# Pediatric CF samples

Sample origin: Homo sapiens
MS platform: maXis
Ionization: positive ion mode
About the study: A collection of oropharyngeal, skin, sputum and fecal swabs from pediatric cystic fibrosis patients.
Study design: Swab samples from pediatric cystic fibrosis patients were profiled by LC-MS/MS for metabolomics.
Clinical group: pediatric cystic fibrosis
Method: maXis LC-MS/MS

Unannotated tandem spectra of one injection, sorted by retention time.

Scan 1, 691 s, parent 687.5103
108.0876 21 / 119.0870 20 / 145.1042 20 / 149.0948 28 / 178.1186 20 / 187.0910 21 / 223.1352 21 / 283.2642 70 / 307.2645 42 / 340.3225 19 / 361.2366 21 / 400.2040 20 / 401.2287 1000 / 402.2281 202 / 403.2458 94 / 404.2448 39 / 405.2741 21 / 489.7643 20 / 683.5469 19 / 684.5416 43 / 685.5005 540 / 687.5120 209

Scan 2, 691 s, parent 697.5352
90.9766 101 / 133.1031 167 / 139.1192 120 / 159.0747 122 / 233.1699 99 / 262.2561 112 / 284.2033 113 / 309.2768 496 / 315.1517 106 / 328.2319 103 / 385.2290 168 / 389.2201 112 / 411.2535 276 / 413.2677 383 / 443.3516 353 / 678.6088 137 / 693.6092 126 / 694.5251 131 / 694.5781 154 / 695.5160 715 / 695.5773 1000 / 697.5328 677

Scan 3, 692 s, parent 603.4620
109.0983 54 / 127.0780 40 / 135.0814 40 / 149.0909 34 / 227.1982 50 / 255.2277 42 / 291.1532 31 / 317.1733 117 / 319.1877 1000 / 320.1872 143 / 321.2319 34 / 344.2254 32 / 345.2364 35 / 355.2832 49 / 365.1330 80 / 383.3148 72 / 439.3598 27 / 439.3890 32 / 600.4792 44 / 601.4430 77 / 601.4792 124 / 603.4655 338

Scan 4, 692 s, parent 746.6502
117.0868 57 / 133.1074 52 / 184.0689 48 / 251.1632 44 / 270.1852 41 / 309.2777 1000 / 310.2805 264 / 311.2970 72 / 337.1056 70 / 365.1252 46 / 380.2427 78 / 409.2634 44 / 447.2909 98 / 461.3321 59 / 467.3081 48 / 496.3302 55 / 496.8246 49 / 505.3513 42 / 743.5587 136 / 744.5618 57 / 744.8453 307 / 746.6588 78

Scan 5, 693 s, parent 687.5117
101.0596 51 / 107.0884 42 / 134.1663 53 / 151.1132 46 / 249.1069 56 / 283.2311 53 / 283.2646 113 / 297.2743 44 / 339.3247 45 / 347.2285 43 / 401.2279 1000 / 402.2363 168 / 403.2463 136 / 404.2493 51 / 529.4167 60 / 545.4254 48 / 549.4119 100 / 683.5671 65 / 684.5435 70 / 685.4249 76 / 685.4978 804 / 687.5170 236

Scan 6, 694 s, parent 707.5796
159.1174 53 / 202.1647 39 / 227.1760 44 / 227.2019 306 / 228.1993 40 / 263.1624 39 / 267.1689 38 / 283.2631 34 / 309.2722 58 / 310.2782 34 / 311.2937 150 / 327.1968 44 / 346.2121 41 / 365.1335 1000 / 366.1379 421 / 367.1430 37 / 425.2629 44 / 451.2807 38 / 704.5171 58 / 704.5522 46 / 705.5511 60 / 707.5787 970

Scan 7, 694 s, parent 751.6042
109.1037 87 / 151.1103 59 / 158.9644 115 / 205.1269 71 / 213.1643 53 / 226.9570 82 / 227.1978 415 / 228.2058 95 / 309.2788 213 / 310.2816 102 / 311.2873 72 / 312.2979 148 / 369.2498 76 / 469.2907 61 / 605.4713 107 / 691.5113 65 / 706.5858 56 / 748.5746 98 / 749.5113 81 / 749.5477 85 / 749.6447 84 / 751.6003 1000

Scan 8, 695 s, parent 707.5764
151.1079 43 / 183.2061 39 / 227.1987 324 / 228.2041 53 / 243.0894 52 / 269.2520 42 / 309.2783 137 / 310.2859 69 / 311.2887 172 / 312.2908 43 / 365.1355 988 / 366.1417 274 / 395.2515 35 / 411.2836 48 / 421.2901 48 / 451.2820 50 / 453.2945 37 / 454.9756 41 / 611.4696 35 / 705.5287 68 / 705.5596 86 / 707.5789 1000

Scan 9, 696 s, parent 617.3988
127.1137 63 / 155.1417 36 / 227.1996 859 / 255.2312 38 / 283.2623 63 / 303.1531 56 / 303.1854 52 / 304.1926 44 / 307.1929 38 / 309.2794 327 / 310.2797 108 / 311.2924 67 / 317.1666 39 / 319.1946 48 / 355.2814 209 / 377.2639 208 / 383.3137 248 / 405.2917 104 / 549.4096 1000 / 550.4177 276 / 551.4123 65 / 615.4848 84

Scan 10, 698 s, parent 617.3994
95.0860 35 / 227.1988 789 / 228.2008 31 / 283.2623 44 / 305.1694 59 / 309.2773 271 / 310.2816 90 / 311.2913 53 / 349.2316 64 / 355.2856 99 / 356.2870 41 / 377.2733 81 / 378.2719 33 / 383.3138 157 / 384.3161 32 / 385.3153 43 / 405.2925 92 / 471.3794 52 / 549.4109 1000 / 550.4135 211 / 551.4167 35 / 615.4888 57

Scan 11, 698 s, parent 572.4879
106.0331 69 / 122.1072 69 / 133.0955 98 / 161.1213 83 / 163.1069 69 / 167.2138 89 / 227.1964 1000 / 233.1151 66 / 255.2335 69 / 259.1346 88 / 259.1647 69 / 261.1437 474 / 283.2592 234 / 284.2552 97 / 285.1814 567 / 286.1804 271 / 287.1548 100 / 289.1783 112 / 291.1891 172 / 303.1472 75 / 569.4564 143 / 570.4465 239

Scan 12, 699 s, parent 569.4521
105.0673 44 / 170.1563 39 / 171.1186 64 / 199.1534 61 / 201.1246 65 / 203.1434 54 / 208.1010 41 / 261.1434 71 / 283.2631 107 / 284.1700 54 / 285.1809 1000 / 286.1895 64 / 286.2700 39 / 289.1993 44 / 337.1147 49 / 385.3063 42 / 443.3446 49 / 465.3349 43 / 529.2538 53 / 566.4545 58 / 567.4553 93 / 569.4554 744
